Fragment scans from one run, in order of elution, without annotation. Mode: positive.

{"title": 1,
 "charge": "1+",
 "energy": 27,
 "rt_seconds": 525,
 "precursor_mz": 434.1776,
 "data": [[434.1755, 100.0], [173.4974, 1.1], [109.1005, 1.0]]}

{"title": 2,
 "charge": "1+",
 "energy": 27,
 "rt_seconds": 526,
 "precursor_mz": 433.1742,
 "data": [[433.1763, 100.0], [433.2475, 0.5]]}

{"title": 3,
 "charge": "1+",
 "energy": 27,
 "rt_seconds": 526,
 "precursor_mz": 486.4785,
 "data": [[486.4753, 100.0], [201.2029, 8.1], [313.2986, 7.6], [200.1994, 7.5], [312.2955, 7.0], [229.2340, 4.3], [257.2650, 4.3], [256.2334, 3.5], [284.2644, 3.3], [285.2674, 2.8], [202.2061, 2.8], [228.2305, 2.8], [258.2683, 2.5], [256.2613, 2.4]]}

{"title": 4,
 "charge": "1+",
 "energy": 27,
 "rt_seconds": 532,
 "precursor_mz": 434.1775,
 "data": [[434.1754, 100.0], [109.1000, 1.6], [116.0696, 1.0], [95.0846, 0.8], [81.0691, 0.8], [388.3506, 0.7], [167.0687, 0.7], [168.0716, 0.5], [149.1312, 0.5], [408.0718, 0.5]]}

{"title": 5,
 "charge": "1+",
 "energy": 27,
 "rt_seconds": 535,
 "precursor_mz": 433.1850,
 "data": [[167.0690, 100.0], [173.4975, 74.7]]}

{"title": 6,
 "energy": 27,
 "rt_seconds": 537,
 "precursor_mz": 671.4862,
 "data": [[671.4810, 100.0], [184.0720, 13.9], [335.2167, 13.3], [391.2423, 6.4], [337.2702, 1.8], [357.1980, 1.5], [406.3513, 1.0], [84.8903, 0.9], [323.0557, 0.9], [613.4398, 0.9], [513.7548, 0.9], [333.2012, 0.8], [668.6840, 0.8], [406.3153, 0.8]]}

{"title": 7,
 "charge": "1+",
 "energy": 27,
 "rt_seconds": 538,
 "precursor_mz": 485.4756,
 "data": [[485.4723, 100.0], [312.2956, 8.4], [200.1995, 8.1], [257.2650, 6.8], [228.2305, 6.2], [256.2615, 6.0], [284.2645, 5.5], [201.2029, 5.3], [256.2336, 5.3], [229.2340, 5.2], [255.2300, 4.8], [283.2610, 3.7], [311.2922, 3.7]]}

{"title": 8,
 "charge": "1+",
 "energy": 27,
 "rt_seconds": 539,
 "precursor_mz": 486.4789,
 "data": [[486.4751, 100.0], [201.2028, 5.6], [229.2338, 5.4], [257.2648, 5.4], [313.2984, 4.7], [312.2950, 4.7], [200.1994, 4.5], [284.2645, 4.5], [256.2333, 4.4], [256.2610, 4.0], [258.2679, 3.4], [285.2674, 3.2], [228.2304, 3.1], [257.2361, 2.6]]}

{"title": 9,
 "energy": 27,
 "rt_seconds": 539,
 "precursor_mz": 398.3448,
 "data": [[381.3697, 100.0], [398.3417, 85.8], [382.3105, 9.6], [95.0850, 4.0], [109.1005, 3.6], [97.1006, 3.0], [81.0694, 2.9], [83.0851, 2.5], [149.0221, 2.1]]}

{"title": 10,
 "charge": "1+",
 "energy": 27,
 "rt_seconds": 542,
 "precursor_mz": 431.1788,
 "data": [[431.1755, 100.0], [158.9630, 0.5]]}

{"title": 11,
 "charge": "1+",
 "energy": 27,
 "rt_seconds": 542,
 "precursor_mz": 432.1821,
 "data": [[432.1786, 100.0], [432.2483, 0.7], [432.1094, 0.6], [432.1231, 0.6]]}

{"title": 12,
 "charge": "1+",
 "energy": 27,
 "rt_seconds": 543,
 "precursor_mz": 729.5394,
 "data": [[729.5316, 100.0], [447.2803, 9.3], [184.0721, 5.7], [712.5046, 3.9], [429.2679, 3.9], [582.4802, 3.3], [148.8417, 3.3], [81.0580, 3.0], [449.2344, 2.8], [711.5237, 2.6], [148.8519, 1.9], [81.0608, 1.7], [148.8315, 1.5], [430.2512, 1.3]]}

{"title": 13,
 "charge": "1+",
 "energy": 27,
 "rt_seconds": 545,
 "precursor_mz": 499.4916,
 "data": [[499.4877, 100.0], [257.2648, 10.8], [256.2616, 9.5], [270.2487, 8.3], [269.2454, 7.9], [242.2460, 5.2], [284.2643, 5.1], [243.2495, 4.9], [283.2608, 3.5], [226.9499, 3.2], [158.9631, 3.0], [271.2804, 2.0], [90.9759, 1.8], [270.2765, 1.8]]}

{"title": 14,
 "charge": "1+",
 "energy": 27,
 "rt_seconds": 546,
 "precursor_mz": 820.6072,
 "data": [[184.0720, 100.0], [637.4756, 24.2], [761.4667, 6.7], [820.6045, 4.8], [86.0960, 3.8], [752.5195, 3.6]]}

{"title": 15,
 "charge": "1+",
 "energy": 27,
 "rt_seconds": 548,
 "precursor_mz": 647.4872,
 "data": [[647.4803, 100.0], [184.0720, 50.8], [335.2166, 13.7], [391.2419, 8.5], [488.4433, 5.2], [206.1887, 4.6], [129.0647, 1.6], [86.0957, 1.4], [313.2725, 1.2], [507.3597, 1.2], [330.7437, 1.0]]}

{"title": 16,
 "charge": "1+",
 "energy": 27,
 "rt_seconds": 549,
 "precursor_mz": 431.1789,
 "data": [[431.1754, 100.0], [158.9630, 1.4], [90.9761, 0.7], [226.9498, 0.6]]}

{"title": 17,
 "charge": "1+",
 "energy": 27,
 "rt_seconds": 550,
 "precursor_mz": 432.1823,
 "data": [[432.1786, 100.0], [432.2482, 0.8], [432.1098, 0.7]]}

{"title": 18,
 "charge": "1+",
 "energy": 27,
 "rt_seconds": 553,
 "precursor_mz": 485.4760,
 "data": [[485.4721, 100.0], [200.1995, 7.6], [312.2956, 7.1], [257.2650, 6.9], [256.2615, 6.4], [256.2335, 5.4], [228.2304, 5.2], [201.2029, 5.2], [284.2643, 5.2], [255.2299, 5.1], [229.2339, 5.0], [283.2609, 3.9], [311.2919, 3.4], [133.1003, 2.5]]}

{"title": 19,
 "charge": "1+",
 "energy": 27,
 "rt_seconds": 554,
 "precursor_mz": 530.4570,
 "data": [[109.1002, 100.0], [123.1161, 68.4], [341.3025, 62.5], [495.4015, 60.6], [149.1312, 60.0], [81.0692, 53.5], [121.1002, 53.0], [107.0846, 49.7], [95.0849, 46.8], [135.1158, 46.1], [408.2731, 43.0], [163.1464, 37.8], [408.3005, 33.0], [411.2345, 33.0]]}

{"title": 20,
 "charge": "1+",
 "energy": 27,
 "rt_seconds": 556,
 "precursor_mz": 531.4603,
 "data": [[81.0693, 100.0], [496.4039, 91.8], [95.0848, 77.0], [123.1158, 76.7], [135.1157, 75.2], [502.8798, 68.4], [490.3629, 61.0], [109.1007, 57.6], [406.9892, 56.4], [133.1001, 55.3], [421.3606, 55.2], [524.9376, 52.9], [449.0154, 52.4], [406.9578, 51.4]]}

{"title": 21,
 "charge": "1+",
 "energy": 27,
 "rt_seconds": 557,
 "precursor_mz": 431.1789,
 "data": [[431.1754, 100.0], [158.9629, 2.2], [90.9761, 1.9], [226.9497, 1.2]]}

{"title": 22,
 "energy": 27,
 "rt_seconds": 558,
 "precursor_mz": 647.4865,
 "data": [[647.4805, 100.0], [184.0719, 17.9], [335.2168, 17.2], [391.2426, 6.9], [313.2711, 1.9], [488.4438, 1.4], [507.3614, 0.8], [407.0460, 0.7], [535.7212, 0.7], [406.9872, 0.7], [582.0970, 0.6], [486.8763, 0.6], [90.0629, 0.6], [336.1903, 0.6]]}

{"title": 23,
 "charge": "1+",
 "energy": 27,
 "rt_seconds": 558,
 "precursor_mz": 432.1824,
 "data": [[432.1786, 100.0], [133.0848, 1.2], [89.0591, 0.9], [90.9760, 0.6]]}

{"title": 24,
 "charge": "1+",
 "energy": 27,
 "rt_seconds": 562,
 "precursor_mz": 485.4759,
 "data": [[485.4720, 100.0], [200.1993, 7.8], [256.2615, 7.1], [257.2648, 6.9], [284.2642, 6.6], [312.2956, 6.5], [228.2304, 6.1], [256.2335, 5.8], [229.2337, 5.4], [255.2299, 5.4], [201.2031, 4.9], [283.2605, 4.2], [311.2918, 3.5], [133.1003, 2.8]]}

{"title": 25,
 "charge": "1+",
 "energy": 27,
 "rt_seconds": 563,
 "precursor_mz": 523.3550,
 "data": [[184.0721, 100.0], [523.3531, 31.9], [406.0385, 17.9], [185.0749, 16.6], [107.8900, 14.5], [150.0626, 13.5], [88.8978, 13.2]]}

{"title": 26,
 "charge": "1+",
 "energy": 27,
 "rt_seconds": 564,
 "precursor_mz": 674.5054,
 "data": [[184.0720, 100.0], [674.4997, 48.0], [185.0755, 14.0], [335.2167, 3.6], [336.2207, 2.5], [86.0959, 2.4]]}

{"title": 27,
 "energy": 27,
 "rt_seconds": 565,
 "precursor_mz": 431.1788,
 "data": [[431.1755, 100.0], [158.9630, 5.0], [90.9761, 3.4], [226.9498, 2.8], [167.0689, 0.8]]}

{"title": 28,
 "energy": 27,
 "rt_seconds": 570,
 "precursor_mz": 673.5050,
 "data": [[184.0721, 100.0], [673.4969, 11.6], [86.0960, 2.2]]}

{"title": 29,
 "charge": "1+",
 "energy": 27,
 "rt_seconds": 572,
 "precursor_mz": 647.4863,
 "data": [[647.4808, 100.0], [335.2168, 11.7], [391.2424, 7.3], [184.0719, 4.4], [313.2716, 0.8]]}

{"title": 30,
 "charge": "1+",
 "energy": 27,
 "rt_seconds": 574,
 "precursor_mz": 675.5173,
 "data": [[675.5116, 100.0], [184.0720, 51.8], [185.0755, 13.5], [337.2327, 11.7], [186.0764, 6.4], [393.2584, 5.0], [75.0559, 2.9], [86.0960, 1.3], [75.0586, 1.1]]}

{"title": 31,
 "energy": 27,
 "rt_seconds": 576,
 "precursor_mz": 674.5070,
 "data": [[184.0720, 100.0], [674.4999, 15.6], [185.0755, 15.0], [86.0960, 2.2]]}

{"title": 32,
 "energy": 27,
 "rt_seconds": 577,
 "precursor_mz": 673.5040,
 "data": [[184.0720, 100.0], [673.4966, 12.3], [86.0960, 2.2]]}

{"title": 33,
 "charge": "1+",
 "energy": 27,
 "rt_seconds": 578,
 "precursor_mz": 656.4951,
 "data": [[656.4890, 100.0], [319.2220, 6.2], [320.2255, 4.7], [376.2506, 2.8], [184.0714, 2.6], [375.2469, 1.7], [338.2750, 0.9], [301.2117, 0.8], [583.3789, 0.7], [337.2714, 0.7], [622.5722, 0.7], [397.0930, 0.7], [474.1620, 0.6], [110.9460, 0.6]]}

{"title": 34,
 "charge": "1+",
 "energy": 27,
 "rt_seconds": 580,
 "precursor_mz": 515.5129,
 "data": [[515.5095, 100.0], [257.2650, 11.1], [258.2682, 9.4], [285.2674, 8.7], [284.2644, 7.2], [256.2616, 4.8], [286.2702, 4.5], [259.2711, 3.3], [283.2610, 2.1], [285.2938, 0.9], [286.2979, 0.8], [256.2349, 0.7], [257.2363, 0.6]]}

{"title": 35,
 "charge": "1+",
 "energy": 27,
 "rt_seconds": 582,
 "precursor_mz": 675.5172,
 "data": [[675.5116, 100.0], [184.0719, 58.2], [185.0754, 13.7], [337.2325, 13.2], [186.0762, 6.7], [393.2582, 5.4], [75.0558, 3.1], [86.0959, 1.3]]}

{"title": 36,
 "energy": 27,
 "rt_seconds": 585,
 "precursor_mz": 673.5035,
 "data": [[184.0720, 100.0], [673.4965, 11.5], [86.0960, 2.4]]}

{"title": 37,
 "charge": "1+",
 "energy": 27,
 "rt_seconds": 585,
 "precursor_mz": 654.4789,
 "data": [[654.4738, 100.0], [318.2095, 11.5], [317.2065, 9.9], [374.2357, 4.6], [338.2751, 3.3], [581.2393, 2.8], [339.2792, 2.4], [373.2320, 2.3], [337.2724, 1.9], [407.9830, 1.4], [637.2986, 1.4], [601.5080, 1.3], [619.5078, 1.2], [407.9529, 1.1]]}

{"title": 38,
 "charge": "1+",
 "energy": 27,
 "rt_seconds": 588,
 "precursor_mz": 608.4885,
 "data": [[517.3849, 100.0], [313.2712, 49.9], [461.3226, 42.9], [184.0720, 32.4], [355.2815, 21.3], [163.1105, 18.9], [219.1728, 15.6], [279.1569, 11.9], [223.0948, 9.1], [573.4453, 4.8], [149.0586, 3.3], [608.4885, 3.0], [107.0486, 2.7], [239.2353, 2.3]]}

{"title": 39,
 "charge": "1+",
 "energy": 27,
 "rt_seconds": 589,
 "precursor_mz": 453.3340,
 "data": [[187.0351, 100.0], [453.3304, 20.1]]}

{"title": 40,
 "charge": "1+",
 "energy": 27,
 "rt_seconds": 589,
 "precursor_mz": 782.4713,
 "data": [[184.0722, 100.0], [185.0753, 22.9], [186.0763, 8.0], [782.4680, 4.6], [86.0960, 3.0]]}

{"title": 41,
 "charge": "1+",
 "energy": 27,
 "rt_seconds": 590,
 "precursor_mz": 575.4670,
 "data": [[575.4586, 100.0], [277.2141, 97.5], [161.1313, 68.8], [99.0798, 62.8], [151.1107, 57.5], [95.0850, 45.9], [133.1003, 38.6], [179.1416, 38.6], [319.2218, 33.9], [81.0694, 33.0], [163.1106, 27.1], [119.0848, 24.1], [125.0953, 22.6], [135.1159, 21.7]]}

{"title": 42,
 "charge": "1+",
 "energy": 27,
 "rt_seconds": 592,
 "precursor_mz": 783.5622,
 "data": [[184.0721, 100.0], [185.0755, 32.5], [186.0763, 22.4], [86.0960, 3.7], [187.0797, 2.7], [124.9990, 2.2], [783.5598, 2.1]]}

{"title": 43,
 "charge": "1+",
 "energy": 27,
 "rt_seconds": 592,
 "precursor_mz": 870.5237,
 "data": [[619.4651, 100.0], [802.5298, 48.1], [743.4567, 46.1], [146.9807, 31.1], [597.4834, 14.3], [86.0959, 10.5], [184.0723, 2.3]]}

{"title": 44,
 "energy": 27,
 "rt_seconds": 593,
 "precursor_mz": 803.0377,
 "data": [[619.4654, 100.0], [146.9808, 58.3], [620.4687, 23.8], [743.4572, 22.7], [597.4837, 18.5], [184.0720, 16.3], [86.0959, 15.9], [744.4609, 6.8], [598.4873, 4.4], [463.2186, 2.7], [465.2342, 2.6]]}

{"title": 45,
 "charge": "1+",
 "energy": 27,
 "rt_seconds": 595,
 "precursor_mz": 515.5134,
 "data": [[515.5093, 100.0], [257.2650, 10.0], [258.2682, 8.0], [285.2673, 7.5], [284.2643, 6.3], [256.2617, 4.7], [286.2702, 3.8], [259.2708, 3.0], [229.2340, 2.3], [283.2610, 2.0], [313.2985, 1.8], [314.3013, 1.3], [230.2372, 1.3], [228.2303, 1.0]]}

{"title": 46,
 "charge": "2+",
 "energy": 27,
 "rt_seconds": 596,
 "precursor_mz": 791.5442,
 "data": [[184.0719, 100.0], [619.4651, 32.1], [802.5301, 21.2], [743.4568, 16.6], [780.5483, 10.2], [146.9807, 10.1], [86.0959, 5.5], [620.4686, 5.0], [803.5341, 4.6], [597.4841, 4.2], [744.4611, 3.6], [781.5485, 2.0]]}

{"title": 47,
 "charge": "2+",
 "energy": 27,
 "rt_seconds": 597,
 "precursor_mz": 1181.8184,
 "data": [[184.0720, 100.0], [802.5297, 45.1], [619.4652, 34.6], [743.4572, 29.3], [780.5483, 19.2], [173.4999, 13.5], [620.4689, 12.6], [423.3589, 12.0], [146.9806, 11.9], [803.5341, 11.8], [86.0958, 9.3], [744.4592, 7.9], [781.5490, 5.9], [597.4837, 3.7]]}

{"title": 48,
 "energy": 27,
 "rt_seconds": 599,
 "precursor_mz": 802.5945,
 "data": [[619.4653, 100.0], [146.9808, 48.9], [743.4570, 23.1], [597.4836, 18.4], [86.0959, 13.2], [184.0720, 9.7], [465.2342, 2.4], [463.2187, 2.3]]}

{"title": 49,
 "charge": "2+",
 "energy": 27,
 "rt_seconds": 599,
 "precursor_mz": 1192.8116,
 "data": [[802.5296, 100.0], [619.4648, 83.8], [743.4567, 66.3], [803.5328, 37.5], [146.9806, 24.7], [620.4684, 24.0], [744.4599, 20.2], [86.0954, 11.4], [173.5024, 11.2], [597.4833, 10.9], [804.5371, 5.1], [598.4868, 3.2], [173.4935, 3.1], [89.1684, 3.0]]}

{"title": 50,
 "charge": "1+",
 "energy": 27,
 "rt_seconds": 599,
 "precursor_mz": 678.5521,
 "data": [[184.0719, 100.0], [185.0755, 25.6], [186.0762, 20.6], [187.0799, 3.0], [86.0959, 2.6]]}

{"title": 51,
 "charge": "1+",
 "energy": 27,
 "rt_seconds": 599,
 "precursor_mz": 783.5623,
 "data": [[184.0720, 100.0], [185.0754, 34.3], [186.0762, 23.2], [86.0959, 4.0], [187.0796, 2.9], [124.9990, 2.3]]}

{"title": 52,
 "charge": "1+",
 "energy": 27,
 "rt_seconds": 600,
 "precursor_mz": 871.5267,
 "data": [[620.4683, 100.0], [803.5331, 56.3], [744.4599, 49.5], [146.9807, 40.7], [619.4653, 21.7], [598.4873, 15.3], [86.0959, 11.2], [743.4578, 7.5], [597.4835, 2.9], [184.0717, 2.8], [802.5295, 2.7]]}

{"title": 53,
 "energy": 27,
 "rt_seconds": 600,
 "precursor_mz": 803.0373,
 "data": [[619.4653, 100.0], [146.9807, 56.5], [620.4686, 22.9], [743.4570, 22.1], [597.4836, 19.3], [184.0720, 17.3], [86.0959, 16.1], [744.4606, 6.6], [598.4870, 4.3], [463.2185, 2.5], [465.2340, 2.2]]}

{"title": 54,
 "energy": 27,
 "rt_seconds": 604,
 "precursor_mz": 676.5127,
 "data": [[184.0721, 100.0], [185.0754, 15.4], [517.4774, 2.7], [86.0960, 2.2]]}

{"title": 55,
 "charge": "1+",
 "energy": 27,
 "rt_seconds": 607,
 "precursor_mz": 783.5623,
 "data": [[184.0720, 100.0], [185.0755, 32.1], [186.0763, 20.8], [86.0959, 4.7], [187.0797, 2.4], [124.9990, 2.1], [783.5609, 2.0]]}

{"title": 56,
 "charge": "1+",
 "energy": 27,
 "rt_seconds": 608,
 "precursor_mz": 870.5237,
 "data": [[619.4653, 100.0], [743.4576, 51.6], [802.5299, 45.8], [146.9807, 33.3], [597.4833, 15.2], [86.0960, 12.9], [184.0718, 5.9]]}

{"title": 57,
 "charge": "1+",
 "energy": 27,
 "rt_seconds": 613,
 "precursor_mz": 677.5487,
 "data": [[184.0721, 100.0], [185.0755, 12.1], [186.0763, 5.4], [86.0960, 2.4]]}

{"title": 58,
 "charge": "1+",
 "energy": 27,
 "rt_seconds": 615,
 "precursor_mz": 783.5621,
 "data": [[184.0720, 100.0], [185.0755, 25.4], [186.0763, 15.5], [86.0960, 3.5], [783.5631, 2.5], [124.9991, 2.3], [187.0799, 2.2]]}

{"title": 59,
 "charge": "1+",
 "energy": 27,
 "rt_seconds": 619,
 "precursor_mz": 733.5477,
 "data": [[184.0720, 100.0], [185.0755, 35.3], [186.0763, 24.9], [187.0798, 3.9], [86.0959, 3.7], [733.5557, 2.8]]}

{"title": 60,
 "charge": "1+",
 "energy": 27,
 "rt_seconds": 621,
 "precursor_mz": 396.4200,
 "data": [[396.4169, 100.0], [228.2304, 1.6]]}

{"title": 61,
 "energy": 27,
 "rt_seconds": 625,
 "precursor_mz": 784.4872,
 "data": [[184.0727, 100.0], [185.0750, 24.8], [186.0763, 9.6], [86.0962, 3.0]]}

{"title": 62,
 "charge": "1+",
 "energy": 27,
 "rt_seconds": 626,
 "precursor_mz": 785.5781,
 "data": [[184.0724, 100.0], [185.0751, 35.9], [186.0762, 25.4], [86.0960, 3.6], [187.0797, 2.9], [124.9991, 2.2], [785.5737, 2.1]]}

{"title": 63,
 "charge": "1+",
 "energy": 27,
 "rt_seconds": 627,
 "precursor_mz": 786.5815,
 "data": [[184.0720, 100.0], [185.0755, 42.2], [186.0763, 42.0], [601.5147, 11.0], [187.0797, 9.8], [86.0959, 4.5], [786.5753, 2.4], [124.9991, 2.1]]}

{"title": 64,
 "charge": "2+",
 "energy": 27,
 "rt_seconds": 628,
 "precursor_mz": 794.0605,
 "data": [[184.0720, 100.0], [621.4810, 27.3], [804.5456, 20.1], [745.4725, 16.5], [146.9807, 11.4], [782.5641, 9.5], [622.4841, 9.4], [805.5492, 8.6], [746.4761, 5.9], [86.0959, 5.7], [599.4988, 4.1], [185.0755, 4.0], [783.5678, 3.1]]}

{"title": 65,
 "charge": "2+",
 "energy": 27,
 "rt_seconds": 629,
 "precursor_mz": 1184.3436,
 "data": [[184.0719, 100.0], [804.5454, 41.7], [621.4809, 31.6], [745.4719, 25.1], [782.5636, 20.7], [146.9806, 9.5], [805.5486, 8.7], [86.0959, 6.5], [622.4843, 4.3], [783.5670, 4.2], [746.4749, 4.0], [599.4992, 3.9], [173.5037, 3.2], [124.9988, 2.2]]}

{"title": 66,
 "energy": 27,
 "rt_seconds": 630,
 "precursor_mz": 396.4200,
 "data": [[396.4169, 100.0], [173.5000, 3.7], [228.2300, 1.4]]}

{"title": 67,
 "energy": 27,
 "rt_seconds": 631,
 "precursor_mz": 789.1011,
 "data": [[184.0719, 100.0], [186.0765, 28.3], [185.0755, 20.6], [603.5222, 12.1], [187.0797, 10.0], [602.5201, 8.4], [599.4988, 6.9], [86.0958, 5.6], [406.3466, 3.8], [109.1006, 3.5], [521.1778, 3.2], [406.3123, 3.1], [406.3756, 2.9], [91.9790, 2.8]]}

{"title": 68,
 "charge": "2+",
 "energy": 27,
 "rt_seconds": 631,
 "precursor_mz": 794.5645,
 "data": [[184.0719, 100.0], [621.4808, 18.2], [622.4841, 17.1], [805.5490, 14.2], [804.5455, 11.2], [746.4760, 11.1], [146.9807, 10.9], [745.4724, 10.9], [185.0754, 8.1], [783.5660, 6.4], [86.0959, 6.1], [782.5640, 5.2], [806.5524, 3.5], [623.4869, 3.1]]}

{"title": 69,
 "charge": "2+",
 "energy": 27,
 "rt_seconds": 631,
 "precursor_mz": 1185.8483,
 "data": [[184.0719, 100.0], [805.5488, 22.7], [804.5451, 19.0], [621.4807, 18.9], [622.4840, 16.5], [745.4724, 14.2], [746.4758, 12.0], [146.9807, 11.5], [783.5670, 11.3], [782.5631, 11.0], [185.0754, 10.0], [86.0959, 8.2], [806.5513, 8.0], [623.4863, 5.2]]}

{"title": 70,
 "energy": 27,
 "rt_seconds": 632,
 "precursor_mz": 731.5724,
 "data": [[184.0720, 100.0], [185.0753, 4.6], [86.0959, 2.9]]}

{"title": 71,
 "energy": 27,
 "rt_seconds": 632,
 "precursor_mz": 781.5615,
 "data": [[184.0719, 100.0], [185.0754, 4.5], [86.0960, 3.4]]}

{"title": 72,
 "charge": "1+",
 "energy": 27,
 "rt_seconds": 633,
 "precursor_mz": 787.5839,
 "data": [[184.0719, 100.0], [186.0762, 53.4], [185.0754, 44.6], [602.5177, 29.5], [187.0798, 17.2], [601.5141, 6.1], [188.0810, 5.2], [86.0959, 4.5], [787.5812, 3.5], [124.9989, 2.2]]}

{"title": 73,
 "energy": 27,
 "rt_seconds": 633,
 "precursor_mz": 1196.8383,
 "data": [[621.4805, 100.0], [146.9807, 79.8], [622.4842, 77.6], [746.4761, 34.4], [745.4703, 32.7], [804.5462, 28.8], [805.5473, 27.6], [86.0959, 24.6], [623.4872, 22.0], [806.5512, 17.9], [599.4988, 17.1], [600.5033, 12.1], [747.4775, 11.4], [601.5029, 7.6]]}

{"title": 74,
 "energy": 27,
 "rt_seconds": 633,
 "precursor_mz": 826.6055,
 "data": [[184.0719, 100.0], [782.5629, 6.5], [86.0957, 2.5]]}

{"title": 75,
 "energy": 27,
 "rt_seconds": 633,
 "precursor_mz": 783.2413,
 "data": [[184.0720, 100.0], [185.0753, 5.5], [86.0959, 4.1], [124.9990, 2.5]]}

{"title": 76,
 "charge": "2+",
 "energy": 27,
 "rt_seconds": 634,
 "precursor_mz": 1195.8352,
 "data": [[804.5456, 100.0], [621.4807, 78.3], [745.4724, 59.7], [805.5489, 30.5], [622.4839, 24.6], [146.9807, 24.5], [746.4752, 19.1], [599.4994, 12.1], [86.0959, 10.7], [173.4993, 9.1], [89.3925, 2.6], [259.1669, 2.6], [198.0870, 2.4], [600.5023, 2.4]]}

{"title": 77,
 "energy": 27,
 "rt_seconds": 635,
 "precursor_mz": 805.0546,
 "data": [[621.4810, 100.0], [146.9808, 59.3], [745.4727, 25.7], [622.4843, 21.5], [599.4991, 20.1], [86.0959, 15.6], [746.4761, 6.3], [465.2343, 4.5], [600.5029, 4.3]]}

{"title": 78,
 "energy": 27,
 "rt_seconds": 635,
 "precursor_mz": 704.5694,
 "data": [[184.0719, 100.0], [185.0755, 35.5], [186.0762, 28.1], [575.4993, 16.6], [563.4897, 12.1], [86.0959, 3.5], [187.0798, 3.4]]}

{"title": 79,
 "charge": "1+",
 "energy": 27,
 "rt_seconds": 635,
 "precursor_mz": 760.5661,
 "data": [[184.0719, 100.0], [185.0754, 25.9], [186.0762, 23.8], [575.4990, 8.5], [187.0798, 5.5], [86.0959, 4.4], [601.5172, 3.4], [760.5706, 3.0], [124.9987, 2.4], [619.5261, 2.0]]}

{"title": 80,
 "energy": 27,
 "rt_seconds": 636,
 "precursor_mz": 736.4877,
 "data": [[595.4652, 100.0], [164.0071, 83.4], [573.4841, 41.2], [120.9653, 36.0], [693.4401, 30.9], [736.4803, 14.4], [437.2033, 5.2], [415.2190, 3.9], [406.6793, 2.8], [362.7376, 2.7], [81.0693, 2.6], [674.8806, 2.6], [288.8631, 2.4], [104.9402, 2.4]]}

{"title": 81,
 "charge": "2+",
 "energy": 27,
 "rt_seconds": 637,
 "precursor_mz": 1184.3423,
 "data": [[184.0720, 100.0], [804.5456, 43.9], [621.4808, 33.0], [745.4724, 24.6], [782.5640, 22.3], [146.9807, 8.9], [805.5490, 7.1], [86.0959, 6.9], [599.4999, 4.9], [622.4846, 4.7], [746.4741, 4.3], [783.5670, 3.5], [173.4983, 3.4], [185.0754, 2.4]]}

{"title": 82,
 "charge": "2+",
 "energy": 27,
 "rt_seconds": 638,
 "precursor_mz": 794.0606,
 "data": [[184.0720, 100.0], [621.4812, 27.6], [804.5460, 21.6], [745.4728, 15.6], [146.9808, 10.7], [622.4843, 9.9], [782.5641, 9.8], [805.5493, 8.2], [746.4763, 6.4], [86.0960, 6.0], [599.4993, 4.0], [185.0755, 3.9], [783.5679, 3.9]]}

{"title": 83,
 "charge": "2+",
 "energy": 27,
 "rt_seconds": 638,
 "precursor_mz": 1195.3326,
 "data": [[804.5456, 100.0], [621.4809, 72.3], [745.4725, 59.0], [146.9807, 20.7], [805.5493, 17.3], [622.4841, 11.3], [563.2237, 10.6], [599.4987, 10.2], [746.4776, 8.9], [86.0959, 8.7], [729.2856, 8.1], [731.4096, 6.8], [173.5031, 6.3], [675.3474, 5.6]]}

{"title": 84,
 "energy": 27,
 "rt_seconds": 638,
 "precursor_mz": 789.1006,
 "data": [[184.0719, 100.0], [186.0763, 17.9], [185.0754, 13.4], [603.5236, 6.7], [187.0797, 5.9], [599.4980, 4.3], [86.0958, 4.1], [602.5185, 3.3], [188.0808, 2.7], [407.1242, 2.2], [404.7690, 2.1]]}

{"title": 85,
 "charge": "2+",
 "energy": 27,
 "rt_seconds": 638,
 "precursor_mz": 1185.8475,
 "data": [[184.0720, 100.0], [804.5455, 22.4], [805.5492, 21.6], [621.4808, 20.3], [622.4841, 19.1], [746.4760, 13.8], [745.4719, 12.7], [783.5677, 12.5], [782.5643, 11.5], [146.9807, 11.3], [185.0754, 9.7], [806.5521, 8.0], [86.0959, 7.8], [623.4878, 5.0]]}

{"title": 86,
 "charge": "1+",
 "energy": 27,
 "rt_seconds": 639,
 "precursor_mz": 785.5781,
 "data": [[184.0722, 100.0], [185.0754, 34.5], [186.0763, 24.5], [86.0960, 3.7], [187.0797, 3.0], [785.5736, 2.2], [124.9991, 2.1]]}

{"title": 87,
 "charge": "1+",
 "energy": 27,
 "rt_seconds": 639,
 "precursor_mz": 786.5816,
 "data": [[184.0720, 100.0], [185.0755, 40.3], [186.0763, 40.0], [187.0797, 9.5], [601.5146, 8.1], [86.0959, 4.1], [786.5762, 2.8], [124.9990, 2.3]]}

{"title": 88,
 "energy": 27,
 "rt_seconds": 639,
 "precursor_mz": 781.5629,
 "data": [[184.0719, 100.0], [185.0754, 4.8], [86.0959, 3.6]]}

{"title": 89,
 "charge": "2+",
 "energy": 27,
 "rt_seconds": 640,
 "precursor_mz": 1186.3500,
 "data": [[184.0719, 100.0], [805.5490, 23.6], [622.4835, 16.3], [621.4808, 16.3], [804.5441, 15.7], [806.5511, 13.2], [185.0754, 13.0], [746.4752, 12.7], [146.9807, 10.9], [745.4727, 10.4], [783.5673, 10.2], [86.0959, 9.6], [623.4871, 9.5], [173.5024, 8.1]]}

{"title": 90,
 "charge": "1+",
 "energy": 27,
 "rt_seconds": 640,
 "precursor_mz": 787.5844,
 "data": [[184.0719, 100.0], [186.0762, 47.0], [185.0755, 41.2], [602.5182, 22.2], [187.0796, 14.5], [601.5133, 4.8], [86.0959, 4.7], [188.0808, 3.9], [787.5808, 2.4], [87.0991, 2.2]]}

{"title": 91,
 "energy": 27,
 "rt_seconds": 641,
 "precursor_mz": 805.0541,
 "data": [[621.4810, 100.0], [146.9807, 60.0], [745.4726, 26.0], [622.4842, 21.6], [599.4991, 20.2], [86.0959, 15.3], [746.4760, 7.0], [465.2343, 4.8], [600.5026, 4.3]]}

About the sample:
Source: Helicoverpa armigera
Mass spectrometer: Thermo Fusion Tribrid Orbitrap
Study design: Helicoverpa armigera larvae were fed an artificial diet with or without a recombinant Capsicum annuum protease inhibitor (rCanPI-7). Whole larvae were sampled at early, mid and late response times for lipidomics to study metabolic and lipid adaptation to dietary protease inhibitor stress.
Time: late response (48 h)
Medium: artificial diet
Material: whole larvae
Method: positive mode
Treatment: artificial diet with rCanPI-7 protease inhibitor
Dataset: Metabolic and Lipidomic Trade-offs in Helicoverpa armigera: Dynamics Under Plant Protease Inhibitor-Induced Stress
